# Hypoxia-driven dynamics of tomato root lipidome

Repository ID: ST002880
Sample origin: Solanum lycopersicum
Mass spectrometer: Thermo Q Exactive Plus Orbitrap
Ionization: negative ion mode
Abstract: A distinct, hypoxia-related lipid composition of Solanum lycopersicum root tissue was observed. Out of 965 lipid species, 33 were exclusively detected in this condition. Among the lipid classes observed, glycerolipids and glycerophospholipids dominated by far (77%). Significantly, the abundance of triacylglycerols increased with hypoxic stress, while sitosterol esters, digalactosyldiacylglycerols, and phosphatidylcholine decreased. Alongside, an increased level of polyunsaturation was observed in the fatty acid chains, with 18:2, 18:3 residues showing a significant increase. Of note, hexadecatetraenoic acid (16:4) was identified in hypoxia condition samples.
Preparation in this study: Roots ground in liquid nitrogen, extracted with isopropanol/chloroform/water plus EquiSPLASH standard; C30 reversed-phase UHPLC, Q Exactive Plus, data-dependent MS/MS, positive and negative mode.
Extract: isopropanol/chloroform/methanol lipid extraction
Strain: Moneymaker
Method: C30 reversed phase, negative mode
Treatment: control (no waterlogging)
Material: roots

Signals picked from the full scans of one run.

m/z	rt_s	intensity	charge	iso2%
372.2268	1859	6.0e4	-	-
112.9443	1861	2.1e5	-	-
327.2542	1861	5.6e4	-	-
112.9907	1862	6.9e4	-	-
103.0386	1864	2.3e5	-	-
112.9723	1866	5.3e4	-	-
297.8692	1869	5.2e4	-	-
112.9977	1871	9.9e4	-	-
158.8921	1871	7.1e4	-	-
271.8321	1871	5.7e4	-	-
112.9803	1874	2.6e5	-	-
225.0612	1874	1.7e5	-	-
212.8452	1875	6.5e4	-	-
277.8212	1877	2.1e5	-	-
527.4666	1877	5.6e4	-	-
112.9806	1882	2.8e5	-	-
127.0388	1882	1.1e5	-	-
134.0460	1882	8.5e4	-	-
197.0813	1882	6.5e4	-	-
137.0344	1884	7.4e4	-	-
112.9460	1887	2.3e5	-	-
113.0229	1888	3.3e5	-	-
158.8919	1890	6.3e4	-	-
187.0604	1893	6.2e4	-	-
112.9450	1896	2.5e5	-	-
112.9977	1900	8.6e4	-	-
368.9616	1900	8.1e4	-	-
208.1419	1900	5.7e4	-	-
201.0762	1901	9.2e4	-	-
112.9723	1901	5.9e4	-	-
158.8920	1905	8.5e4	-	-
163.0027	1905	5.6e4	-	-
112.9459	1906	2.6e5	-	-
128.0341	1909	8.2e4	-	-
169.0497	1911	6.0e4	-	-
353.2124	1913	2.6e5	-	-
113.0232	1914	3.1e5	-	-
139.0058	1916	7.9e4	-	-
438.2093	1919	2.6e5	-	-
407.1688	1919	2.1e5	-	-
354.2157	1919	8.4e4	-	-
112.9803	1921	3.0e5	-	-
158.8920	1921	8.6e4	-	-
113.0235	1922	3.2e5	-	-
209.8333	1922	6.5e4	-	-
323.0474	1924	5.8e4	-	-
158.8920	1926	7.8e4	-	-
112.9444	1929	2.4e5	-	-
139.0025	1930	1.4e5	-	-
205.8391	1934	1.8e5	-	-
158.8921	1937	8.9e4	-	-
207.1385	1939	3.1e5	-	-
112.9805	1945	3.4e5	-	-
239.1287	1945	8.4e4	-	-
227.9815	1947	1.5e5	-	-
155.0339	1950	6.1e4	-	-
113.0230	1953	3.6e5	-	-
159.1017	1955	8.4e4	-	-
158.8921	1956	8.4e4	-	-
112.9447	1958	2.8e5	-	-
211.8457	1958	6.3e4	-	-
185.1175	1960	5.8e4	-	-
113.0240	1964	1.8e5	-	-
112.9977	1968	9.9e4	-	-
408.1722	1968	6.5e4	-	-
119.1065	1971	1.4e5	-	-
112.9803	1973	3.2e5	-	-
113.0229	1974	3.4e5	-	-
207.8362	1976	1.8e5	-	-
112.9444	1981	2.4e5	-	-
112.9806	1982	3.2e5	-	-
158.8920	1984	9.9e4	-	-
113.0240	1987	2.2e5	-	-
128.9583	1990	1.9e5	-	-
193.0346	1990	6.6e4	-	-
195.0849	1990	5.4e4	-	-
527.8737	1992	6.1e4	-	-
112.9805	1997	3.2e5	-	-
112.9976	1999	9.1e4	-	-
113.0223	2000	2.6e5	-	-
212.8451	2003	5.8e4	-	-
112.9956	2003	5.5e4	-	-
112.9453	2005	2.8e5	-	-
113.0226	2008	2.9e5	-	-
158.8921	2012	1.0e5	-	-
113.0231	2020	3.3e5	-	-
656.3386	2023	5.6e4	-	-
233.1028	2024	7.0e4	-	-
112.9804	2028	2.9e5	-	-
112.9976	2028	8.5e4	-	-
159.0288	2029	6.5e4	-	-
112.9805	2031	3.4e5	-	-
112.9725	2041	5.4e4	-	-
113.0222	2042	2.3e5	-	-
247.1186	2050	7.4e4	-	-
112.9454	2052	3.0e5	-	-
113.0222	2054	2.3e5	-	-
112.9804	2055	3.1e5	-	-
158.8920	2059	9.8e4	-	-
112.9976	2062	1.1e5	-	-
112.9804	2063	3.3e5	-	-
158.8921	2068	1.0e5	-	-
113.0232	2070	3.8e5	-	-
112.9882	2080	3.6e5	-	-
112.9712	2081	5.9e4	-	-
112.9918	2086	6.1e4	-	-
112.9802	2088	3.4e5	-	-
113.0231	2089	3.8e5	-	-
475.1796	2089	6.5e4	-	-
112.9976	2094	7.5e4	-	-
483.2115	2099	1.4e5	-	-
474.1859	2099	5.4e4	-	-
112.9455	2101	2.9e5	-	-
194.0816	2102	3.4e5	-	-
114.9884	2110	2.2e5	-	-
113.0229	2112	3.6e5	-	-
113.0240	2115	2.5e5	-	-
112.9461	2115	2.4e5	-	-
215.8681	2117	5.4e4	-	-
180.0658	2125	5.2e4	-	-
113.0228	2127	3.6e5	-	-
112.9449	2130	2.8e5	-	-
112.9976	2133	8.8e4	-	-
112.9802	2135	3.4e5	-	-
158.8921	2140	1.1e5	-	-
112.9803	2143	3.0e5	-	-
113.0231	2146	3.6e5	-	-
112.9444	2151	2.6e5	-	-
112.9976	2153	8.9e4	-	-
112.9728	2153	6.1e4	-	-
158.8921	2154	1.0e5	-	-
112.9804	2159	3.3e5	-	-
112.9458	2169	2.8e5	-	-
166.0500	2169	5.9e4	-	-
112.9803	2170	3.6e5	-	-
113.0230	2174	3.6e5	-	-
112.9976	2174	8.3e4	-	-
158.8921	2182	1.0e5	-	-
112.9976	2188	8.0e4	-	-
154.0135	2190	7.5e4	-	-
112.9903	2191	1.5e5	-	-
158.8921	2191	1.1e5	-	-
103.0386	2193	2.5e5	-	-
113.0230	2203	3.5e5	-	-
138.0185	2204	4.2e5	-	-
112.9803	2204	3.2e5	-	-
250.9646	2204	6.9e4	-	-
497.2522	2204	6.7e4	-	-
132.9222	2206	4.8e5	-	-
158.8920	2206	9.9e4	-	-
112.9719	2209	6.3e4	-	-
158.8921	2214	1.0e5	-	-
112.9895	2217	1.3e5	-	-
111.0074	2217	8.3e4	-	-
112.9975	2217	7.1e4	-	-
112.9726	2232	6.0e4	-	-
190.9998	2234	5.4e4	-	-
384.9354	2235	4.6e5	-	-
112.9802	2235	3.3e5	-	-
112.9457	2235	2.9e5	-	-
132.9222	2237	5.2e5	-	-
112.9446	2242	2.5e5	-	-
112.9976	2245	8.3e4	-	-
112.9956	2245	6.4e4	-	-
158.8921	2250	1.0e5	-	-
112.9802	2251	3.3e5	-	-
103.0386	2251	2.3e5	-	-
112.9807	2263	3.7e5	-	-
112.9977	2264	1.3e5	-	-
152.9948	2266	1.0e5	-	-
113.0238	2268	3.4e5	-	-
520.9101	2269	1.1e5	-	-
112.9454	2271	3.0e5	-	-
453.2261	2272	7.4e4	-	-
112.9985	2274	7.0e4	-	-
261.1344	2276	1.1e5	-	-
113.0227	2277	3.8e5	-	-
158.8921	2277	1.0e5	-	-
598.1913	2279	1.2e5	-	-
112.9808	2281	3.5e5	-	-
413.8966	2285	6.0e4	-	-
113.0230	2287	3.8e5	-	-
112.9802	2289	3.6e5	-	-
112.9459	2292	2.9e5	-	-
158.8920	2292	9.5e4	-	-
553.2051	2298	1.0e5	-	-
496.1890	2298	7.2e4	-	-
597.1889	2300	3.2e5	-	-
293.0492	2300	7.4e4	-	-
249.9780	2302	3.0e5	-	-
201.9402	2302	2.4e5	-	-
206.9419	2302	1.3e5	-	-
102.9553	2302	9.5e4	-	-
230.9313	2303	5.0e5	-	-
238.9320	2303	4.4e5	-	-
204.9398	2303	3.5e5	-	-
232.9297	2303	3.3e5	-	-
235.9308	2303	3.1e5	-	-
202.9391	2303	2.6e5	-	-
113.0240	2303	2.3e5	-	-
113.9248	2303	2.3e5	-	-
114.9326	2303	2.1e5	-	-
198.9411	2303	2.1e5	-	-
452.9228	2303	1.7e5	-	-
203.9404	2303	1.5e5	-	-
200.9395	2303	1.4e5	-	-
127.0364	2303	1.3e5	-	-
583.1366	2303	1.0e5	-	-
303.9135	2303	7.3e4	-	-
306.9193	2303	6.4e4	-	-
264.9346	2305	3.6e5	-	-
100.9245	2305	3.4e5	-	-
101.9323	2305	2.9e5	-	-
117.9177	2305	2.7e5	-	-
332.9220	2305	2.1e5	-	-
196.9464	2305	1.7e5	-	-
328.9039	2305	1.6e5	-	-
400.9095	2305	1.2e5	-	-
157.0109	2305	7.7e4	-	-
130.9564	2305	7.4e4	-	-
142.9950	2305	5.3e4	-	-
125.9276	2306	4.4e5	-	-
157.8999	2306	3.9e5	-	-
260.9164	2306	2.9e5	-	-
195.9915	2306	2.8e5	-	-
261.9142	2306	2.6e5	-	-
116.9327	2306	1.3e5	-	-
262.9118	2306	9.2e4	-	-
329.9018	2306	8.2e4	-	-
397.8891	2306	6.0e4	-	-
215.0094	2306	5.9e4	-	-
160.9727	2308	4.8e5	-	-
146.9206	2308	3.2e5	-	-
280.8984	2308	2.9e5	-	-
101.9227	2308	2.8e5	-	-
176.9125	2308	2.7e5	-	-
328.8104	2308	2.1e5	-	-
115.9146	2308	1.9e5	-	-
161.9175	2308	1.9e5	-	-
328.8312	2308	1.9e5	-	-
115.8795	2308	1.8e5	-	-
326.8885	2308	1.4e5	-	-
243.9058	2308	1.4e5	-	-
226.9624	2308	1.4e5	-	-
144.9162	2308	1.3e5	-	-
135.8936	2308	1.3e5	-	-
144.8656	2308	1.2e5	-	-
150.8885	2308	1.1e5	-	-
144.9273	2308	1.0e5	-	-
115.9405	2308	1.0e5	-	-
158.9093	2308	8.6e4	-	-
159.9819	2308	8.1e4	-	-
229.9055	2308	7.3e4	-	-
132.9273	2308	7.0e4	-	-
132.8727	2308	5.9e4	-	-
256.9063	2310	4.6e5	-	-
159.8929	2310	4.1e5	-	-
260.8991	2310	3.2e5	-	-
198.8638	2310	2.7e5	-	-
228.8534	2310	2.7e5	-	-
236.0826	2310	2.5e5	-	-
158.8921	2310	2.4e5	-	-
235.0848	2310	2.2e5	1	37
275.8956	2310	2.1e5	-	-
116.9315	2310	2.1e5	-	-
115.9152	2310	1.8e5	-	-
246.8237	2310	1.7e5	-	-
244.8229	2310	1.7e5	-	-
160.9781	2310	1.7e5	-	-
116.9237	2310	1.5e5	-	-
197.8559	2310	1.4e5	-	-
290.8658	2310	1.0e5	-	-
242.8232	2310	8.2e4	-	-
272.9015	2310	8.0e4	-	-
287.9038	2310	7.0e4	-	-
193.0274	2310	7.0e4	-	-
287.8662	2310	6.9e4	-	-
214.9088	2310	6.6e4	-	-
158.9230	2310	5.7e4	-	-
142.9794	2310	5.6e4	-	-
306.9066	2310	5.5e4	-	-
293.1761	2311	4.9e5	1	-
184.8890	2311	4.9e5	-	-
160.8917	2311	4.4e5	-	-
335.8561	2311	3.8e5	-	-
117.0180	2311	3.6e5	-	-
186.8873	2311	3.2e5	-	-
144.0655	2311	2.7e5	-	-
128.9273	2311	2.4e5	-	-
161.8930	2311	2.3e5	-	-
243.8240	2311	1.7e5	-	-
188.1001	2311	1.4e5	-	-
240.8249	2311	1.3e5	-	-
146.8974	2311	1.1e5	-	-
229.9369	2311	9.3e4	-	-
174.9332	2311	7.3e4	-	-
214.8510	2311	7.0e4	-	-
212.8490	2311	7.0e4	-	-
140.8988	2311	7.0e4	-	-
245.8240	2311	6.9e4	-	-
159.8838	2311	6.8e4	-	-
144.8967	2311	6.8e4	-	-
209.8493	2311	6.3e4	-	-
145.8981	2311	5.8e4	-	-
155.8859	2311	5.7e4	-	-
175.8879	2311	5.4e4	-	-
188.8870	2313	5.2e5	-	-
156.8938	2313	3.3e5	-	-
189.8882	2313	3.2e5	-	-
192.8897	2313	2.6e5	-	-
164.8945	2313	2.1e5	-	-
116.9678	2313	1.2e5	-	-
178.8876	2313	6.9e4	-	-
196.8783	2313	6.8e4	-	-
143.8978	2313	6.8e4	-	-
119.0336	2313	6.0e4	-	-
210.8481	2313	6.0e4	-	-
192.8819	2313	5.6e4	-	-
141.0546	2313	5.4e4	-	-
130.9277	2314	4.6e5	-	-
115.9594	2314	1.7e5	-	-
144.9170	2314	1.2e5	-	-
193.9310	2314	1.1e5	-	-
144.9783	2314	1.1e5	-	-
194.8826	2314	1.0e5	-	-
161.8846	2314	8.7e4	-	-
159.0395	2314	7.4e4	-	-
158.8850	2314	6.8e4	-	-
195.0328	2314	6.5e4	-	-
191.8830	2314	6.4e4	-	-
295.0065	2314	6.3e4	-	-
390.8705	2314	5.9e4	-	-
206.8503	2314	5.8e4	-	-
115.8781	2316	1.5e5	-	-
196.8847	2316	6.5e4	-	-
147.9201	2318	4.8e5	-	-
193.0377	2318	1.4e5	-	-
187.9411	2318	1.1e5	-	-
150.9900	2319	8.9e4	-	-
195.9304	2321	6.6e4	-	-
103.9299	2321	6.5e4	-	-
199.8825	2322	7.2e4	-	-
148.9177	2324	3.5e5	-	-
362.8756	2324	1.4e5	1	-
358.8263	2324	8.2e4	-	-
116.8871	2324	7.8e4	-	-
148.9379	2327	1.8e5	-	-
260.9051	2327	5.4e4	-	-
104.9276	2327	5.3e4	-	-
130.9277	2329	4.1e5	-	-
115.9606	2329	1.4e5	-	-
115.9153	2330	1.5e5	-	-
193.9307	2330	9.5e4	-	-
144.9789	2330	8.7e4	-	-
116.9689	2332	8.2e4	-	-
193.9307	2334	8.6e4	-	-
201.1126	2338	2.5e5	-	-
215.1284	2338	8.3e4	-	-
115.8793	2345	1.4e5	-	-
193.9308	2345	9.8e4	-	-
175.9586	2348	8.1e4	-	-
115.9596	2353	1.3e5	1	-
144.9784	2353	8.3e4	-	-
115.9153	2354	1.5e5	-	-
146.9221	2359	5.1e5	-	-
115.9159	2359	1.2e5	-	-
115.9154	2361	1.5e5	-	-
178.9482	2361	5.4e4	-	-
116.8870	2366	5.4e4	-	-
127.0388	2369	7.6e4	-	-
100.9245	2375	4.1e5	-	-
115.9150	2375	1.5e5	-	-
115.8786	2375	1.4e5	-	-
144.8656	2375	8.4e4	-	-
112.9452	2375	5.5e4	-	-
115.9609	2376	9.0e4	-	-
144.9803	2376	5.9e4	-	-
127.0388	2380	8.2e4	-	-
146.9221	2381	4.8e5	-	-
116.9690	2381	6.0e4	-	-
148.9379	2384	1.4e5	-	-
100.9245	2385	3.8e5	-	-
115.9595	2387	1.3e5	-	-
101.9227	2387	1.2e5	-	-
144.9170	2387	1.1e5	-	-
144.9784	2387	9.2e4	-	-
116.9680	2387	7.0e4	-	-
146.9219	2394	5.1e5	-	-
100.9245	2395	4.4e5	-	-
137.0233	2397	2.8e5	-	-
115.9152	2397	1.3e5	-	-
188.1002	2397	1.0e5	-	-
127.0389	2405	9.0e4	-	-
115.9605	2406	1.1e5	-	-
112.9883	2406	5.8e4	-	-
130.9277	2411	3.2e5	-	-
144.9167	2411	1.1e5	-	-
115.9155	2412	1.4e5	-	-
115.8781	2415	1.1e5	-	-
144.8646	2415	7.2e4	-	-
